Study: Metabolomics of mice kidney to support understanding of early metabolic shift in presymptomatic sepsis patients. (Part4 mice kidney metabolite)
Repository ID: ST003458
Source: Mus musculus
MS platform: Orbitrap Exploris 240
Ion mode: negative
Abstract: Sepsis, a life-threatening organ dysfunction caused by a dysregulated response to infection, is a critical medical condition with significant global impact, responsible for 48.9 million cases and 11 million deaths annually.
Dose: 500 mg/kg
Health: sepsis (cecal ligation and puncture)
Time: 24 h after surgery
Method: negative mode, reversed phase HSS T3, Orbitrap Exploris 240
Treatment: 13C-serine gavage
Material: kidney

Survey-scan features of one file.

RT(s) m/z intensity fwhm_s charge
311 480.937 9.2e4 3 -
312 288.157 6.0e5 3 -
312 251.104 5.2e5 3 -
312 361.944 4.9e5 5 -
312 389.204 3.3e5 3 -
312 102.949 3.0e5 236 -
312 343.199 2.0e5 3 -
312 216.088 1.5e5 3 -
312 517.263 1.1e5 3 -
312 524.246 9.7e4 4 -
313 369.976 3.7e5 5 1
313 571.321 3.0e5 3 -
313 132.868 2.3e5 27 -
313 134.865 1.9e5 26 -
313 373.173 1.9e5 3 -
313 188.093 1.1e5 3 -
313 357.226 1.1e5 3 -
313 346.162 9.7e4 2 -
313 553.238 1.9e5 3 1
313 125.873 1.8e5 9 -
313 320.129 1.2e5 3 -
313 115.040 9.7e4 4 -
313 293.088 9.0e4 3 -
314 743.349 4.4e5 3 1
314 308.125 2.6e5 3 -
314 200.057 1.3e5 3 -
314 484.289 1.1e5 3 -
314 215.104 1.0e5 3 -
314 402.113 9.8e4 3 -
315 311.974 4.4e5 3 -
315 486.269 4.1e5 3 1
315 332.031 3.8e5 3 -
315 186.077 3.4e5 3 1
315 322.003 3.4e5 3 -
315 313.971 2.9e5 3 -
315 188.084 1.8e5 3 -
315 371.071 1.5e5 3 -
315 323.999 1.2e5 3 -
315 329.220 8.9e4 3 -
315 419.055 4.0e5 3 1
315 98.061 2.9e5 3 -
315 429.084 2.5e5 3 -
315 558.290 2.3e5 3 -
315 74.025 2.1e5 3 -
315 99.065 1.6e5 3 -
315 821.908 1.5e5 3 2
315 431.091 1.4e5 3 -
315 224.974 1.4e5 3 -
315 421.062 1.3e5 3 -
315 282.979 1.1e5 3 -
315 374.157 1.0e5 2 -
315 243.982 1.0e5 3 -
315 845.376 9.8e4 3 -
316 286.974 3.5e5 4 1
316 231.947 3.1e5 4 1
316 162.839 3.1e5 19 -
316 276.945 2.8e5 4 -
316 281.114 2.5e5 3 -
316 725.846 2.5e5 3 2
316 241.976 2.3e5 3 -
316 267.924 2.1e5 4 -
316 302.136 1.9e5 3 -
316 324.094 1.8e5 3 -
316 288.980 1.8e5 4 -
316 269.921 1.6e5 3 -
316 302.893 1.6e5 3 -
316 278.952 1.5e5 4 -
316 266.916 1.5e5 3 -
316 233.954 1.4e5 4 -
316 155.874 1.4e5 9 -
316 304.890 1.3e5 3 -
316 312.922 1.3e5 3 -
316 269.931 1.3e5 3 -
316 340.027 1.1e5 3 -
316 164.836 1.0e5 19 -
316 268.913 9.7e4 3 -
316 329.183 8.9e4 3 -
317 160.842 3.0e5 20 -
317 183.848 9.6e4 19 -
317 673.323 9.0e4 3 2
317 908.475 2.7e5 3 1
317 215.869 1.8e5 5 -
317 217.866 1.3e5 5 -
317 488.200 1.1e5 4 1
317 127.870 1.0e5 5 -
318 161.046 3.4e5 3 -
318 429.210 2.5e5 3 -
318 375.969 2.1e5 3 -
318 236.060 1.4e5 3 -
318 385.998 1.4e5 3 -
318 396.026 1.3e5 3 -
318 99.045 1.2e5 3 -
318 274.093 1.2e5 3 -
318 865.424 1.1e5 3 2
318 331.178 1.0e5 3 -
319 344.183 5.6e5 3 1
319 357.961 3.3e5 3 -
319 359.959 1.9e5 3 -
319 144.067 1.9e5 3 -
319 321.985 1.7e5 3 -
319 377.965 1.3e5 3 -
319 385.257 1.1e5 3 -
319 332.014 1.1e5 3 -
319 146.073 1.1e5 3 -
319 232.025 9.5e4 4 -
319 360.062 6.5e5 3 -
319 350.034 5.1e5 3 -
319 340.005 3.8e5 3 -
319 531.222 2.7e5 3 1
319 342.002 2.6e5 3 -
319 359.230 1.9e5 3 -
319 530.205 1.8e5 3 -
319 487.279 1.7e5 3 -
319 352.030 1.6e5 3 -
319 341.013 1.5e5 3 -
319 315.065 1.3e5 3 -
319 400.232 1.3e5 3 -
319 305.036 9.8e4 3 -
319 343.010 9.5e4 2 -
320 478.268 2.1e5 3 1
321 323.050 5.0e5 3 1
321 397.062 3.8e5 3 1
321 346.162 2.9e5 3 1
321 332.147 2.2e5 3 -
321 325.057 2.0e5 3 -
321 415.184 1.4e5 3 -
321 387.189 1.3e5 5 1
321 357.214 1.2e5 3 -
321 382.994 1.1e5 3 -
321 389.168 7.3e5 3 1
321 290.118 5.1e5 3 -
321 309.110 4.8e5 3 -
321 295.094 2.5e5 3 -
321 316.065 2.4e5 3 -
321 373.035 2.3e5 3 1
321 366.167 1.6e5 3 -
321 414.273 1.4e5 3 -
321 277.083 1.1e5 3 -
321 373.173 1.0e5 3 -
321 326.937 9.1e4 3 -
322 131.035 3.9e5 3 -
322 438.162 3.7e5 3 1
322 532.265 2.6e5 3 -
322 288.146 2.2e5 2 -
322 578.270 1.4e5 3 -
322 316.152 1.3e5 4 1
322 206.997 1.3e5 3 -
322 780.402 1.1e5 2 -
322 145.051 9.5e4 2 -
323 521.249 5.3e5 3 1
323 511.220 5.0e5 3 1
323 482.175 4.9e5 3 -
323 419.179 2.9e5 3 -
323 608.279 2.8e5 2 -
323 330.167 2.2e5 3 -
323 589.236 2.2e5 3 1
323 538.239 2.0e5 3 1
323 387.225 1.7e5 3 -
323 478.162 1.5e5 3 -
323 528.225 1.3e5 3 -
323 380.082 6.2e5 3 1
323 312.095 6.2e5 3 1
323 302.066 3.8e5 3 1
323 287.010 2.6e5 3 -
323 276.981 2.5e5 3 -
323 312.958 2.5e5 3 -
323 302.085 1.7e5 3 -
323 390.955 1.6e5 3 -
323 266.090 1.5e5 3 -
323 313.966 1.4e5 3 -
323 374.078 1.4e5 3 -
323 314.955 1.3e5 3 -
323 242.012 1.2e5 3 -
323 336.859 1.2e5 15 -
323 289.017 1.2e5 3 -
323 278.988 1.1e5 3 -
323 277.990 1.1e5 3 -
323 392.951 1.1e5 2 -
323 314.965 1.0e5 3 -
323 199.007 9.1e4 4 -
324 845.401 4.9e5 3 1
324 373.221 1.5e5 3 -
325 181.037 3.6e5 3 -
325 397.061 2.4e5 3 -
325 395.157 1.8e5 3 -
326 74.025 5.4e5 3 -
326 288.989 4.4e5 3 1
326 278.960 3.3e5 3 -
326 76.031 2.5e5 3 -
326 389.984 2.4e5 3 1
326 233.963 2.4e5 3 -
326 387.189 2.3e5 3 -
326 243.992 2.2e5 3 -
326 269.940 2.1e5 3 -
326 268.932 1.7e5 3 -
326 314.937 1.7e5 3 -
326 280.967 1.6e5 3 -
326 304.908 1.5e5 3 -
326 271.936 1.4e5 3 -
326 400.013 1.3e5 3 -
326 306.905 1.3e5 3 -
326 324.966 1.3e5 3 -
326 226.989 1.2e5 3 -
326 316.934 1.2e5 3 -
326 235.969 1.1e5 3 -
326 280.957 1.0e5 3 -
326 306.041 9.3e4 3 -
326 278.046 9.2e4 3 -
327 233.097 3.3e5 3 -
327 357.961 2.0e5 3 -
327 290.996 1.9e5 3 -
327 745.374 1.9e5 3 -
327 321.985 1.1e5 3 -
327 359.958 1.1e5 3 -
327 229.119 1.0e5 3 -
327 410.042 9.7e4 3 -
327 271.946 9.4e4 3 -
327 389.187 3.5e5 3 1
327 388.172 1.7e5 3 -
327 175.061 1.3e5 3 -
327 403.183 1.3e5 3 -
327 258.044 1.2e5 3 -
327 446.139 1.1e5 3 -
327 296.100 9.6e4 3 -
327 502.242 9.6e4 2 -
328 288.018 3.0e5 4 1
328 279.108 2.9e5 4 1
328 336.157 2.2e5 3 -
328 290.025 1.4e5 4 -
328 787.879 1.0e5 3 -
328 516.222 9.6e4 2 -
329 225.897 4.8e5 7 -
329 135.902 4.6e5 7 -
329 221.947 2.4e5 9 -
329 215.869 2.2e5 7 -
329 125.873 2.2e5 7 -
329 549.305 2.2e5 3 -
329 217.866 1.6e5 7 -
329 137.899 1.5e5 7 -
329 227.894 1.5e5 7 -
329 229.874 1.3e5 8 -
329 127.870 1.3e5 7 -
329 559.310 1.2e5 3 -
329 136.910 1.2e5 15 -
329 180.900 1.1e5 6 -
329 177.957 1.1e5 19 -
329 239.903 1.1e5 9 -
329 186.077 1.1e5 5 -
329 219.845 1.0e5 7 -
329 211.918 9.6e4 7 -
329 527.368 9.6e4 3 -
329 126.881 1.3e5 10 -
329 170.871 1.0e5 9 -
330 304.152 3.7e5 3 -
330 367.147 2.9e5 3 -
330 112.040 2.1e5 3 -
330 350.157 1.4e5 3 -
330 180.034 1.2e5 3 -
330 386.118 9.2e4 3 -
330 499.705 9.2e4 3 -
330 329.220 9.0e4 3 -
331 265.083 6.2e5 3 1
331 244.083 4.9e5 3 -
331 744.390 3.9e5 3 1
331 286.177 3.4e5 3 -
331 318.168 2.8e5 3 -
331 558.161 2.3e5 3 1
331 246.089 1.7e5 3 -
331 324.133 1.5e5 3 -
331 308.125 1.3e5 3 -
331 307.016 1.2e5 5 -
331 363.050 9.8e4 4 -
331 217.119 6.8e5 3 -
331 461.220 4.5e5 3 -
331 297.995 4.3e5 3 1
331 129.019 4.1e5 3 -
331 359.055 3.9e5 3 -
331 475.983 3.4e5 4 1
331 394.162 3.3e5 3 -
331 435.147 3.1e5 3 -
331 434.140 3.0e5 3 -
331 360.177 2.5e5 3 -
331 85.030 2.5e5 3 -
331 154.089 2.4e5 3 -
331 273.055 2.1e5 3 -
331 255.045 1.9e5 3 -
331 442.173 1.6e5 3 1
331 447.177 1.6e5 3 -
331 513.163 1.5e5 3 -
331 232.110 1.3e5 3 -
331 326.060 1.3e5 3 -
331 512.156 1.3e5 3 -
331 288.157 1.3e5 3 -
331 330.167 1.1e5 3 -
331 240.109 9.8e4 3 -
331 101.024 9.0e4 3 -
332 318.052 7.1e5 3 1
332 261.007 5.7e5 5 1
332 308.024 4.5e5 3 1
332 357.226 4.2e5 3 1
332 443.161 3.6e5 3 -
332 171.116 2.3e5 3 -
332 229.029 2.1e5 3 -
332 310.118 2.1e5 3 -
332 513.130 2.0e5 3 -
332 304.079 1.8e5 3 -
332 297.122 1.7e5 3 -
332 255.062 1.5e5 3 -
332 261.146 1.2e5 3 -
332 357.214 1.2e5 3 -
332 536.224 1.0e5 3 -
333 316.188 3.7e5 3 1
333 388.173 2.8e5 3 1
333 316.151 1.5e5 5 -
333 428.100 1.2e5 3 -
333 411.165 1.1e5 3 -
333 388.134 9.2e4 3 -
333 482.123 5.3e5 2 1
333 320.173 4.0e5 3 -
333 601.197 3.5e5 3 -
333 233.012 2.8e5 3 -
333 362.139 2.4e5 3 -
333 332.171 2.0e5 3 -
333 426.089 1.3e5 2 -
333 392.128 1.3e5 2 -
333 435.112 1.2e5 2 -
333 453.170 1.2e5 2 -
333 301.152 1.1e5 3 -
333 427.097 1.0e5 2 -
333 550.111 9.6e4 3 -
334 479.248 7.2e5 3 1
334 416.251 6.3e5 3 -
334 371.266 6.0e5 3 1
334 462.257 5.9e5 3 1
334 348.120 4.7e5 3 1
334 530.244 3.3e5 3 -
334 394.135 2.7e5 3 -
334 274.141 2.7e5 5 1
334 467.933 2.6e5 5 1
334 432.225 2.3e5 3 -
334 175.942 1.1e5 6 -
334 318.010 1.0e5 3 -
334 376.155 9.3e4 3 -
334 186.934 9.2e4 5 -
335 373.209 6.7e5 3 -
335 310.002 6.3e5 4 1
335 351.005 5.9e5 3 1
335 89.024 5.7e5 17 -
335 712.220 5.0e5 3 1
335 547.141 4.5e5 3 1
335 147.045 4.5e5 3 -
335 445.120 4.3e5 3 1
335 289.945 3.4e5 4 1
335 232.931 3.4e5 3 1
335 615.153 3.4e5 3 1
335 419.047 3.3e5 3 -
335 381.155 3.3e5 3 1
335 202.072 3.2e5 3 1
335 569.147 3.2e5 3 1
335 188.941 2.9e5 3 1
335 384.078 2.7e5 3 1
335 302.172 2.5e5 3 -
335 184.062 2.5e5 3 -
335 418.039 2.2e5 3 -
335 564.193 2.1e5 3 -
335 736.232 2.1e5 4 -
335 617.159 1.8e5 3 -
335 327.005 1.8e5 3 -
335 229.937 1.6e5 3 -
335 380.156 1.5e5 3 -
335 431.076 1.5e5 3 -
335 583.118 1.5e5 3 1
335 345.178 1.4e5 3 -
335 117.056 1.4e5 3 -
335 426.073 1.4e5 3 1
335 74.025 1.4e5 3 -
335 157.931 1.4e5 3 -
335 204.079 1.4e5 3 -
335 497.063 1.4e5 3 -
335 459.171 1.3e5 3 -
335 587.007 1.3e5 3 -
335 143.952 1.3e5 3 -
335 301.970 1.2e5 5 -
335 76.031 1.2e5 3 -
335 421.044 1.1e5 3 -
335 191.020 1.1e5 6 -
335 661.134 1.0e5 3 1
335 294.030 9.4e4 3 -
335 258.146 6.4e5 5 1
335 175.061 4.1e5 3 -
335 244.130 4.0e5 3 1
335 299.973 3.9e5 5 -
335 210.026 3.3e5 3 -
335 393.101 2.9e5 3 1
335 265.004 2.4e5 5 -
335 214.072 2.0e5 3 -
335 450.073 1.6e5 3 -
335 302.136 1.2e5 4 -
335 312.951 9.8e4 5 -
335 342.104 9.0e4 3 -
